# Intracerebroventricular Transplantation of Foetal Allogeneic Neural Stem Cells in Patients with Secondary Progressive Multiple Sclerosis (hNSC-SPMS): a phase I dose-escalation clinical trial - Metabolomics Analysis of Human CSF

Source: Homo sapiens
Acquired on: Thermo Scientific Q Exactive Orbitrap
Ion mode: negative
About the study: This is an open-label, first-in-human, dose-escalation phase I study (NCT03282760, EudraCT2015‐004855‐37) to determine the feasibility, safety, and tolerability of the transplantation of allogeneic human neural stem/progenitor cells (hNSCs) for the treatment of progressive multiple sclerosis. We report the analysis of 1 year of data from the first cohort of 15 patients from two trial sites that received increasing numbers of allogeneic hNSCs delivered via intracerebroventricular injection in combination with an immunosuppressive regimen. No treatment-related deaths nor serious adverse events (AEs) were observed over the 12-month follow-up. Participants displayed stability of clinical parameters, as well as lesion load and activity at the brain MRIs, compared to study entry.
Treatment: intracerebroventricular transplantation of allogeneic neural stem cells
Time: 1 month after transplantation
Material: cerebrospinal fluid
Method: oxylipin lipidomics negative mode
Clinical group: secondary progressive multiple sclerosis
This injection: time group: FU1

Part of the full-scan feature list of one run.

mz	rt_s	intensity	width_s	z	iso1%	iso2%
331.0710	145	3.6e4	3	-	-	-
500.0903	145	3.4e4	91	-	-	-
584.1385	145	3.0e4	105	-	-	-
200.8583	145	2.3e4	79	-	-	-
192.0225	145	2.1e4	10	-	-	-
212.1287	145	2.0e4	66	-	-	-
535.9967	145	3.0e5	2	1	40	25
226.0064	145	2.0e5	3	1	7	-
242.0377	145	1.7e5	3	-	-	-
291.0160	145	1.5e5	3	-	-	-
227.0041	145	1.4e5	3	-	-	-
243.0356	145	1.3e5	3	-	-	-
343.9619	145	1.3e5	3	-	-	-
277.0157	145	1.1e5	3	-	-	-
331.0089	145	9.7e4	3	-	-	-
357.0075	145	9.4e4	3	-	-	-
340.9638	145	9.1e4	3	-	-	-
365.9037	145	8.4e4	3	-	-	-
485.9777	145	8.2e4	2	-	-	-
375.9326	145	7.9e4	3	-	-	-
287.0447	145	6.6e4	3	-	-	-
367.9006	145	6.0e4	3	-	-	-
309.0140	145	5.7e4	2	-	-	-
279.0128	145	5.0e4	3	-	-	-
342.9643	145	4.8e4	3	-	-	-
447.0641	145	4.0e4	7	-	-	-
377.9295	145	3.7e4	3	-	-	-
171.0192	145	3.5e4	147	-	-	-
145.9297	145	3.3e4	45	-	-	-
344.9604	145	3.2e4	2	-	-	-
383.9821	145	3.1e4	2	-	-	-
459.9990	145	2.8e4	2	-	-	-
236.9119	145	2.8e4	50	-	-	-
329.9274	145	2.6e4	2	-	-	-
410.9521	145	2.5e4	1	-	-	-
330.9353	145	2.3e4	2	-	-	-
756.0742	145	2.3e4	3	-	-	-
269.0341	145	2.0e4	1	-	-	-
313.1660	145	2.0e4	33	-	-	-
223.3754	146	1.3e5	2	-	-	-
222.6791	146	1.1e5	4	-	-	-
385.9616	146	9.0e4	3	-	-	-
371.0660	146	8.4e4	120	-	-	-
235.9259	146	6.1e4	65	-	-	-
227.1286	146	5.0e4	63	-	-	-
333.9330	146	2.5e4	2	-	-	-
352.9863	146	2.4e4	2	-	-	-
411.9492	146	2.2e4	1	-	-	-
144.0556	146	2.0e4	8	-	-	-
300.0255	146	1.4e5	3	-	-	-
301.0233	146	1.1e5	2	-	-	-
118.9256	146	6.9e4	9	-	-	-
222.6837	146	6.2e4	3	-	-	-
216.1238	146	3.5e4	146	-	-	-
419.0511	146	2.2e4	84	-	-	-
353.0138	146	3.2e4	2	-	-	-
367.0140	146	2.2e4	2	-	-	-
110.0234	146	2.1e4	60	-	-	-
190.9493	146	2.0e4	57	-	-	-
270.0787	147	1.9e5	2	1	16	-
327.9742	147	2.8e4	4	-	-	-
223.0945	148	2.2e4	7	-	-	-
322.0505	148	2.1e4	4	-	-	-
201.1127	148	1.4e5	9	1	12	-
185.1176	148	1.0e5	84	-	-	-
301.0059	149	2.0e5	3	-	-	-
302.0056	149	3.1e4	3	-	-	-
282.9950	149	2.7e4	8	-	-	-
285.0896	149	4.8e4	2	-	-	-
303.0027	149	2.1e4	4	-	-	-
224.0321	150	7.8e4	6	-	-	-
375.0247	150	2.5e4	6	-	-	-
159.1017	150	9.9e4	5	-	-	-
228.1602	150	5.4e4	6	-	-	-
253.9550	151	3.6e4	64	-	-	-
300.0255	152	1.2e5	3	-	-	-
301.0234	152	8.4e4	3	-	-	-
367.0138	152	2.5e4	3	-	-	-
353.0138	152	2.3e4	3	-	-	-
223.3758	152	2.3e4	4	-	-	-
179.9355	152	2.0e4	60	-	-	-
187.1333	153	4.9e4	48	-	-	-
237.0438	154	3.7e4	4	-	-	-
359.1501	154	2.3e4	3	-	-	-
178.9770	155	8.7e4	72	-	-	-
339.9195	155	2.9e4	66	-	-	-
333.9632	155	2.0e4	58	-	-	-
249.9781	155	1.6e5	70	-	-	-
417.2132	155	4.8e4	4	-	-	-
206.9722	155	3.1e4	70	-	-	-
160.8918	156	7.2e4	148	-	-	-
207.9307	156	3.6e4	64	-	-	-
487.2549	157	5.2e4	5	1	21	-
223.3759	157	2.6e4	3	-	-	-
239.4450	157	1.9e4	3	-	-	-
152.0343	157	2.1e4	15	-	-	-
118.9256	158	6.3e4	8	-	-	-
211.0459	159	2.7e5	3	-	-	-
151.9874	159	7.5e4	2	-	-	-
271.1553	159	5.2e4	8	-	-	-
277.0157	159	4.2e4	2	-	-	-
288.0433	159	4.2e4	3	-	-	-
340.9637	159	2.8e4	2	-	-	-
221.9828	159	2.2e4	67	-	-	-
226.0068	159	1.9e4	3	-	-	-
242.0377	159	2.5e5	2	1	12	-
243.0356	159	2.0e5	2	-	-	-
168.9985	159	1.3e5	2	-	-	-
343.9618	159	5.2e4	2	-	-	-
152.9846	159	4.1e4	2	-	-	-
152.9671	159	3.9e4	3	-	-	-
289.0411	159	3.4e4	2	-	-	-
385.9617	159	3.4e4	2	-	-	-
744.1405	159	3.0e4	76	-	-	-
212.0451	159	2.6e4	2	-	-	-
213.0253	159	2.5e4	3	-	-	-
646.1314	159	2.4e4	55	-	-	-
485.9778	159	2.4e4	2	-	-	-
342.9644	159	2.2e4	2	-	-	-
309.0141	159	2.1e4	2	-	-	-
285.1708	159	2.0e4	18	-	-	-
446.0850	160	4.7e4	90	-	-	-
314.0341	160	1.9e4	2	-	-	-
647.1291	160	2.3e4	84	-	-	-
197.1177	160	2.1e4	70	-	-	-
114.0184	160	1.9e4	56	-	-	-
240.0639	162	4.8e4	9	-	-	-
184.0972	162	2.2e4	56	-	-	-
729.1787	162	1.0e5	124	-	-	-
355.1764	162	3.2e4	3	-	-	-
152.9775	162	5.0e4	71	-	-	-
435.0822	162	4.8e4	106	-	-	-
257.1757	162	3.5e4	79	-	-	-
127.0388	162	2.9e4	9	-	-	-
208.0611	162	2.0e4	9	-	-	-
297.2437	163	3.2e4	134	-	-	-
339.1814	163	6.3e4	2	-	-	-
157.0973	165	4.1e4	86	-	-	-
215.1284	165	1.1e5	10	1	12	-
237.1106	165	2.1e4	8	-	-	-
730.1794	166	6.7e4	89	-	-	-
567.0885	166	3.1e4	52	-	-	-
453.2107	166	2.4e4	3	-	-	-
431.2287	166	1.1e5	6	1	23	-
245.0830	166	4.3e4	2	-	-	-
200.8804	166	1.9e4	85	-	-	-
118.9256	167	6.0e4	7	-	-	-
222.6797	167	2.0e4	2	-	-	-
391.0730	168	2.9e4	92	-	-	-
271.2281	168	3.3e4	92	-	-	-
310.1638	168	4.8e4	4	-	-	-
264.1583	168	1.9e4	3	-	-	-
237.0437	169	3.4e4	4	-	-	-
201.1490	169	2.9e4	50	-	-	-
166.0497	169	2.5e4	18	-	-	-
226.9866	169	8.3e4	5	-	-	-
118.9256	170	5.3e4	4	-	-	-
300.0255	171	1.8e5	3	-	-	-
225.0073	171	1.4e5	4	-	-	-
301.0232	171	1.3e5	2	1	14	-
345.0320	171	5.9e4	2	-	-	-
367.0138	171	5.9e4	2	-	-	-
353.0138	171	5.0e4	2	-	-	-
355.0108	171	2.7e4	2	-	-	-
226.0065	171	2.1e4	2	-	-	-
223.3753	171	2.6e4	4	-	-	-
239.4455	171	2.1e4	4	-	-	-
222.6793	172	2.2e4	4	-	-	-
166.0864	173	3.5e4	92	-	-	-
114.9350	173	2.3e4	57	-	-	-
240.0636	174	5.7e4	9	-	-	-
118.9255	174	5.6e4	2	-	-	-
122.0347	174	2.1e4	48	-	-	-
127.0388	174	2.7e4	8	-	-	-
658.1582	175	4.6e4	124	-	-	-
251.0960	175	3.2e4	7	-	-	-
118.9256	176	5.8e4	10	-	-	-
209.0819	176	2.4e4	3	-	-	-
255.1027	178	4.2e4	2	-	-	-
273.1709	179	5.9e4	13	-	-	-
164.8946	179	4.5e4	148	-	-	-
269.1396	179	2.1e4	5	-	-	-
304.0398	180	4.9e4	4	-	-	-
377.0039	181	2.6e4	3	-	-	-
304.9644	181	2.4e4	2	-	-	-
221.0816	181	2.0e5	4	1	13	-
347.0113	181	5.2e4	2	-	-	-
211.0356	181	2.0e4	6	-	-	-
302.0049	182	8.2e4	3	-	-	-
282.9951	182	6.1e4	3	-	-	-
303.0026	182	6.1e4	3	-	-	-
289.0694	182	4.2e4	4	-	-	-
281.1370	182	4.1e4	8	-	-	-
223.3749	183	2.5e4	9	-	-	-
255.1602	183	2.3e4	8	-	-	-
299.1865	183	3.3e4	8	-	-	-
222.6796	183	2.0e4	3	-	-	-
211.1334	184	2.7e4	38	-	-	-
362.1725	184	2.1e4	2	-	-	-
624.3393	184	4.1e4	3	1	49	-
